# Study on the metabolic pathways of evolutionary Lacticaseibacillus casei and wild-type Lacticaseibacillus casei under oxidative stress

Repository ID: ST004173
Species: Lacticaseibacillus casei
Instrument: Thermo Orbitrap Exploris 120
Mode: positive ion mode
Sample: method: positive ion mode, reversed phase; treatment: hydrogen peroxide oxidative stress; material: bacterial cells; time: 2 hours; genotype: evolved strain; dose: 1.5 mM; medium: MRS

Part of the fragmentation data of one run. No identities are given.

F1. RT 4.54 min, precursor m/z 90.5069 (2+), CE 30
High, > 20 % at m/z 44.0495.
Low, ≤ 5 % at m/z 45.0529 49.3837 50.9065 72.0809 88.0047 93.3861 95.2151 140.2306 148.4453 175.8139 180.2079.

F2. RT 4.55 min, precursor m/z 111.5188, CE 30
High, > 20 % at m/z 42.0339 78.9990 79.9967 83.9968 88.0042 89.0019.
Mid, 5–20 % at m/z 69.9937 84.9945 91.0089 97.9998 100.0141.
Low, ≤ 5 % at m/z 70.9919 92.0048 93.0020 97.0094 98.9975.

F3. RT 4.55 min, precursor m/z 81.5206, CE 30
High, > 20 % at m/z 40.0182 42.0340 54.0338.
Mid, 5–20 % at m/z 79.9387.

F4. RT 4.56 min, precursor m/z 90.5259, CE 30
High, > 20 % at m/z 44.0495.
Low, ≤ 5 % at m/z 72.0806 88.0045.

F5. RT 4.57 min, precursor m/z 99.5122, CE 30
High, > 20 % at m/z 58.0291 69.0336 69.9012 83.0865.

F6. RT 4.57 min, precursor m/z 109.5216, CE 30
High, > 20 % at m/z 77.9987 87.0040 89.0083 98.0136.
Mid, 5–20 % at m/z 42.0338 68.9934 77.0011 82.9965.
Low, ≤ 5 % at m/z 86.0064 90.0083 99.0131.

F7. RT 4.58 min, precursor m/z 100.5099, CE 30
High, > 20 % at m/z 59.0604.
Mid, 5–20 % at m/z 60.0443.

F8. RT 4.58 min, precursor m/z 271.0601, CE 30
High, > 20 % at m/z 271.0600.
Low, ≤ 5 % at m/z 124.0872.

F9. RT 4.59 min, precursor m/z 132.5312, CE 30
High, > 20 % at m/z 86.0964 112.0178.
Mid, 5–20 % at m/z 79.9966 87.0996 89.0019 91.0088 100.0139 101.0111 111.0202.
Low, ≤ 5 % at m/z 42.0338 70.9913 88.0042 92.0057 113.0165 117.9595.

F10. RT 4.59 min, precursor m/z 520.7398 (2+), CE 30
High, > 20 % at m/z 109.1015 129.0548 133.0864 203.1803 226.9386 279.0011 291.0008 365.0387 425.0579 629.3362 630.3345 647.3470 691.3331 692.3318.
Mid, 5–20 % at m/z 121.1013 147.0648 173.1316 217.1961 305.0175 499.0598 627.3240 732.3566.

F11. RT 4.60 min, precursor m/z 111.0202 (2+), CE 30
High, > 20 % at m/z 78.9990 88.0042 90.5069 99.5122 111.0202.
Mid, 5–20 % at m/z 69.9936 83.9967 91.0089 91.5046 100.5099 115.9640 133.9746 138.9800.
Low, ≤ 5 % at m/z 79.9967 89.0019 97.9999 100.0140 131.5335.

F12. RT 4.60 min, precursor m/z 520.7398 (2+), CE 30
High, > 20 % at m/z 109.1014 129.0546 147.0651 203.1793 279.0005 280.9962 365.0405 425.0597 427.0577 629.3277 630.3344 631.3361 632.3354 647.3298 691.3237 692.3394 693.3406 694.3362.
Mid, 5–20 % at m/z 121.1018 130.0589 189.1640 648.3447.

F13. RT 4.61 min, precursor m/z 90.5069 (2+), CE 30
High, > 20 % at m/z 44.0495.
Low, ≤ 5 % at m/z 44.2079 57.4171 61.1043 72.0806 77.8587 119.7337 132.7477 168.2539.

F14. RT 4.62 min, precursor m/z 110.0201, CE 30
High, > 20 % at m/z 42.0338 77.9987 78.9989 87.0040 88.0042 110.0200.
Mid, 5–20 % at m/z 68.9934 69.9936 83.9967 89.0083 97.0095 98.0136.
Low, ≤ 5 % at m/z 82.9966 90.0081 99.0138.

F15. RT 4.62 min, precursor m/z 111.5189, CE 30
High, > 20 % at m/z 42.0338 78.9990 79.9967 83.9968 88.0042 89.0019.
Mid, 5–20 % at m/z 69.9935 84.9944 91.0083 97.9999 100.0142.
Low, ≤ 5 % at m/z 70.9917 93.0020 93.9997 97.0096 98.9975.

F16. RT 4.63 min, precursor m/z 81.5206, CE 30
High, > 20 % at m/z 42.0339 54.0338.
Mid, 5–20 % at m/z 61.9637 75.0361.

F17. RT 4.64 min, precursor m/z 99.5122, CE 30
High, > 20 % at m/z 58.0289 69.0334 72.0443 82.0649.

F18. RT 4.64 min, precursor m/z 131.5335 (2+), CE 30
High, > 20 % at m/z 86.0964 90.5069 99.5122 111.0202.
Mid, 5–20 % at m/z 78.9990 88.0042 91.0089 91.5047 100.0140 100.5099 111.5218 112.0179 131.5335.
Low, ≤ 5 % at m/z 69.9936 79.9966 83.9968 89.0019 115.9640 133.9748 138.9801.

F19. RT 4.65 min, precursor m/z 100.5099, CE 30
High, > 20 % at m/z 59.0604.
Mid, 5–20 % at m/z 60.0445.

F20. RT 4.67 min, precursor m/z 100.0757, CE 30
High, > 20 % at m/z 100.0756.
Low, ≤ 5 % at m/z 59.0605.

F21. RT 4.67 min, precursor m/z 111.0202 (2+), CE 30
High, > 20 % at m/z 78.9989 88.0042 90.5069 99.5122 111.0202.
Mid, 5–20 % at m/z 69.9936 83.9967 91.0089 91.5046 115.9640 133.9747 138.9801.
Low, ≤ 5 % at m/z 79.9966 89.0017 97.9999 100.0142 100.5098 131.5337.

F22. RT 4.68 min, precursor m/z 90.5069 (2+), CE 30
High, > 20 % at m/z 44.0495.
Low, ≤ 5 % at m/z 45.2930 49.1901 85.8573 88.0041 123.2726 129.0790.

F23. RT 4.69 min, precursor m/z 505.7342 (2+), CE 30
High, > 20 % at m/z 129.0548 629.3353 630.3387 647.3445 691.3387 692.3386.
Mid, 5–20 % at m/z 106.7814 120.4621 147.0663 149.0156 149.1334 164.4831 188.9714 217.0055 248.9898 434.3872 571.3292 575.3228 645.3306 670.3642 732.3588 733.3514.

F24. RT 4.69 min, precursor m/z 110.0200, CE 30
High, > 20 % at m/z 42.0338 77.9987 78.9989 87.0039 88.0042 89.0082 110.0199.
Mid, 5–20 % at m/z 69.9935 90.0082 97.0095 98.0136.
Low, ≤ 5 % at m/z 68.9933 83.9967 99.0135 100.0142.

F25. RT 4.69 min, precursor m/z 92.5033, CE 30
High, > 20 % at m/z 54.8749 85.1709.

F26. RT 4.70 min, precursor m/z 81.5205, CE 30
High, > 20 % at m/z 40.0183 54.0337.
Mid, 5–20 % at m/z 70.0125.

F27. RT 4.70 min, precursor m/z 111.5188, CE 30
High, > 20 % at m/z 42.0338 78.9989 79.9967 83.9967 88.0042 89.0019.
Mid, 5–20 % at m/z 69.9936 84.9944 91.0090 93.0020 97.9998 100.0144.
Low, ≤ 5 % at m/z 70.9916 97.0094 98.0069 98.9976.

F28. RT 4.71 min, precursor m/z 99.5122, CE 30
High, > 20 % at m/z 58.0289 69.0335 71.0488 72.0447.

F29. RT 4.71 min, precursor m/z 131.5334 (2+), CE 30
High, > 20 % at m/z 86.0964 90.5069 99.5121 111.0201.
Mid, 5–20 % at m/z 78.9989 88.0042 91.0089 91.5046 100.0140 100.5098 111.5218 112.0178 131.5334.
Low, ≤ 5 % at m/z 69.9936 79.9967 89.0019 115.9640 133.9745 138.9800.

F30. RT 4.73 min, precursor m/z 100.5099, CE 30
High, > 20 % at m/z 59.0604.
Mid, 5–20 % at m/z 60.0444.

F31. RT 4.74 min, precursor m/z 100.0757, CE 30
High, > 20 % at m/z 100.0756.
Low, ≤ 5 % at m/z 59.0604.

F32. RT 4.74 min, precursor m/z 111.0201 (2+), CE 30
High, > 20 % at m/z 78.9990 88.0042 90.5069 99.5122 111.0202.
Mid, 5–20 % at m/z 69.9936 83.9968 91.0090 91.5046 100.5099 115.9641 133.9746 138.9801.
Low, ≤ 5 % at m/z 79.5013 79.9967 89.0020 93.0020 97.9995 100.0141 131.5335.

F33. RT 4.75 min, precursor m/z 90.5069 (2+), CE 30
High, > 20 % at m/z 44.0495.
Low, ≤ 5 % at m/z 45.1088 45.7363 78.9986.

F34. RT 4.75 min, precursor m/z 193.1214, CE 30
High, > 20 % at m/z 57.0699 69.9017 78.9319 118.0864 119.0856 125.9643 135.0442 151.9801 169.9911 175.1476 193.1213.

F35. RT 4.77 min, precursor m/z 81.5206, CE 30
High, > 20 % at m/z 54.0338.
Mid, 5–20 % at m/z 40.0182 42.0338 79.0178.

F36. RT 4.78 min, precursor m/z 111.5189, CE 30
High, > 20 % at m/z 42.0339 78.9990 79.9967 83.9968 88.0043 89.0020.
Mid, 5–20 % at m/z 69.9937 84.9946 91.0088 93.0020 97.9997 100.0141.
Low, ≤ 5 % at m/z 92.0055 93.9998 98.9976 101.0116.

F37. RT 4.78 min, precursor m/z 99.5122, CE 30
High, > 20 % at m/z 40.0500 58.0289 69.0336 82.0648.

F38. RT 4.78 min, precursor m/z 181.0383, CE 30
High, > 20 % at m/z 57.0698 136.0753 139.9228 139.9877 153.0074.

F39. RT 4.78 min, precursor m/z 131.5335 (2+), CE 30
High, > 20 % at m/z 86.0964 90.5069 99.5122 111.0201.
Mid, 5–20 % at m/z 78.9989 88.0042 91.0088 91.5046 100.0141 100.5098 111.5219 112.0178 131.5334.
Low, ≤ 5 % at m/z 69.9936 79.9966 89.0019 115.9640 133.9745 138.9801.

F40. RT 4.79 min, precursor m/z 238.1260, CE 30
High, > 20 % at m/z 238.1260.

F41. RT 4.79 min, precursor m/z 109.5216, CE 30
High, > 20 % at m/z 77.9988 87.0040 89.0083.
Mid, 5–20 % at m/z 42.0339 68.9935 77.0011 82.9965 98.0136.
Low, ≤ 5 % at m/z 86.0064 90.0084 99.0134.

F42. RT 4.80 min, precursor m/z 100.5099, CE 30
High, > 20 % at m/z 59.0604.
Mid, 5–20 % at m/z 60.0445.

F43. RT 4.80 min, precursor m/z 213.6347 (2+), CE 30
High, > 20 % at m/z 57.0699 172.6084 193.1215.
Mid, 5–20 % at m/z 71.0854 85.1010 108.5305 150.5772 173.1096 181.6130 193.6225 202.0381 204.0530 213.6356 216.0532 217.0602 218.0689 231.0775 284.1161 300.1469.
Low, ≤ 5 % at m/z 162.0062 173.6060 286.1295.

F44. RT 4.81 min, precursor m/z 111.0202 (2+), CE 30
High, > 20 % at m/z 78.9990 88.0043 90.5070 99.5122 111.0202.
Mid, 5–20 % at m/z 69.9937 79.9966 83.9968 91.0090 91.5047 100.5098 115.9640 133.9746 138.9802.
Low, ≤ 5 % at m/z 79.5004 89.0019 98.0003 100.0139 131.5335.

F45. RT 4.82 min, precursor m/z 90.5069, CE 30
High, > 20 % at m/z 44.0495.
Low, ≤ 5 % at m/z 41.9381 48.5292 69.7928.

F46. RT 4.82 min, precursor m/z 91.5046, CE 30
High, > 20 % at m/z 45.0528 62.0202 65.9125 89.0017.

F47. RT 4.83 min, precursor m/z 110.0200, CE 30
High, > 20 % at m/z 42.0338 77.9987 78.9989 87.0040 88.0042 89.0082 110.0200.
Mid, 5–20 % at m/z 68.9934 69.9936 90.0083 97.0095 98.0136.
Low, ≤ 5 % at m/z 83.9968 99.0137.

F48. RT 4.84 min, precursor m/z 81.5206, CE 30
High, > 20 % at m/z 40.0182 54.0339.

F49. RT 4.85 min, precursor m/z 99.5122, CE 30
High, > 20 % at m/z 58.0289 69.0334.

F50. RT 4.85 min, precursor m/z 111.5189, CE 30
High, > 20 % at m/z 42.0338 78.9989 79.9967 83.9967 88.0042 89.0019.
Mid, 5–20 % at m/z 69.9936 70.9914 84.9944 91.0089 93.0017 97.9996 100.0142.
Low, ≤ 5 % at m/z 97.0093 98.9975.

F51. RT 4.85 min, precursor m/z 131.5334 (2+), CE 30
High, > 20 % at m/z 86.0964 90.5069 99.5121 111.0201.
Mid, 5–20 % at m/z 78.9989 88.0042 91.0088 91.5046 100.0140 100.5098 111.5217 112.0178 131.5333.
Low, ≤ 5 % at m/z 69.9936 89.0019 115.9639 133.9745 138.9799.

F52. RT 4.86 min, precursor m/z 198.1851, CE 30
High, > 20 % at m/z 198.1851.
Low, ≤ 5 % at m/z 83.0857.

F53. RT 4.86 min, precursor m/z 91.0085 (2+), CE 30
High, > 20 % at m/z 44.0494 44.7256 55.2449 56.1045 57.2903 60.5375 75.0287 78.9990 79.1709 79.6679 81.4145 92.7568 96.4300 110.7057 111.5262 113.6440 123.1133 129.4015 145.3518 148.5301 174.1139 177.7287.

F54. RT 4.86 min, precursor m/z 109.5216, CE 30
High, > 20 % at m/z 77.9987 87.0040 89.0083 98.0136.
Mid, 5–20 % at m/z 42.0338 68.9934 77.0011 86.0064.
Low, ≤ 5 % at m/z 82.9965 90.0086 99.0132.

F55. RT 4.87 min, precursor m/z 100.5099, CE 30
High, > 20 % at m/z 59.0604.
Mid, 5–20 % at m/z 60.0444.

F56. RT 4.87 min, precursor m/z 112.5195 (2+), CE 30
High, > 20 % at m/z 79.9967 89.0020 91.5047 100.5099.
Mid, 5–20 % at m/z 70.9914 80.9954 84.9945 90.0007 92.0057 92.5034 101.0110 101.5086 112.5190 117.9595 135.9699 140.9754.
Low, ≤ 5 % at m/z 80.4974 89.5028 98.0074 132.5311 141.9826 158.9865.

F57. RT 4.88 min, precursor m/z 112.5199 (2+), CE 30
High, > 20 % at m/z 79.9967 89.0019 91.5046 100.5099.
Mid, 5–20 % at m/z 70.9913 80.9954 84.9945 92.0058 92.5034 101.0108 101.5086 112.5191 117.9595 135.9702 140.9756.
Low, ≤ 5 % at m/z 80.4981 89.5028 90.0008 93.9999 98.9977 119.9571 132.5313.

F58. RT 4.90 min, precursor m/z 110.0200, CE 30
High, > 20 % at m/z 42.0338 77.9987 78.9989 87.0040 88.0042 89.0083 110.0199.
Mid, 5–20 % at m/z 68.9934 69.9936 90.0083 97.0095 98.0136.
Low, ≤ 5 % at m/z 83.9968 99.0137 100.0141.

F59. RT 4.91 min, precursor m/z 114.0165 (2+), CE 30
High, > 20 % at m/z 81.9953 91.0005 93.5032 102.0104 102.5084 114.0165.
Mid, 5–20 % at m/z 68.0495 80.9955 86.0602 86.9934 90.0007 90.5024 92.5036 93.0049 94.0040 96.0444 101.5085 121.9568 134.5297 139.9669 143.9745 144.9724.

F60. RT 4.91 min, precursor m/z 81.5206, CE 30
High, > 20 % at m/z 54.0339.
Mid, 5–20 % at m/z 40.0183 42.0340 52.0261.

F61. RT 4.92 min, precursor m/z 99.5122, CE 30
High, > 20 % at m/z 58.0290 69.0335 82.0652.

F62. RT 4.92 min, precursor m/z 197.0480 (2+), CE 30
High, > 20 % at m/z 57.0699 139.9879 254.9730 272.9836 295.9999.
Mid, 5–20 % at m/z 58.0733 72.0807 116.9717 117.9798 141.0007 169.1338 170.0269 212.0738 255.9756 273.9862.
Low, ≤ 5 % at m/z 93.9663 167.9958 175.9999 194.0108 217.0260 256.9682 297.0021.

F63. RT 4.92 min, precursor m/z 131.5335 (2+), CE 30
High, > 20 % at m/z 86.0964 90.5069 99.5122 111.0202.
Mid, 5–20 % at m/z 78.9989 88.0042 91.0089 91.5046 100.5099 111.5218 112.0178 131.5334.
Low, ≤ 5 % at m/z 69.9936 79.9966 83.9968 89.0019 100.0140 115.9641 133.9746 138.9801.
